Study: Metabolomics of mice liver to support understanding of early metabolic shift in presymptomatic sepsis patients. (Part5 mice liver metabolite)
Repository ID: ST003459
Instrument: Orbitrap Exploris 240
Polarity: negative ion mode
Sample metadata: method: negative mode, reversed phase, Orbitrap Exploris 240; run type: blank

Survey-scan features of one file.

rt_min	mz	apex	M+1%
7.32	327.994	5.5e4	-
7.32	340.019	4.7e4	-
7.32	271.166	3.5e4	-
7.32	329.991	3.0e4	-
7.33	458.862	2.7e4	-
7.33	344.864	2.3e4	-
7.34	145.087	4.5e4	-
7.35	209.923	2.2e4	-
7.36	141.936	2.4e4	-
7.38	371.255	5.0e4	-
7.38	608.735	2.5e4	-
7.38	592.763	2.4e4	-
7.38	152.002	2.4e4	-
7.39	255.062	1.0e5	-
7.39	179.903	2.4e4	-
7.40	224.027	9.3e4	-
7.40	377.929	9.0e4	-
7.40	357.966	7.5e4	-
7.40	225.025	6.3e4	-
7.40	398.939	5.8e4	-
7.40	171.066	2.8e4	-
7.41	185.082	7.0e4	-
7.41	102.934	5.9e4	-
7.41	395.892	2.8e4	-
7.41	690.694	2.4e4	-
7.42	386.860	3.5e4	-
7.42	273.134	2.4e4	-
7.42	168.989	2.3e4	-
7.43	128.035	2.4e4	-
7.45	299.027	7.1e4	-
7.45	129.056	2.3e4	-
7.46	152.035	4.2e4	-
7.50	389.948	2.6e4	-
7.51	390.872	3.0e4	-
7.52	200.859	3.1e4	-
7.53	185.118	8.4e4	-
7.53	522.776	2.3e4	-
7.54	294.065	6.4e4	-
7.54	532.789	2.7e4	-
7.54	667.704	2.3e4	-
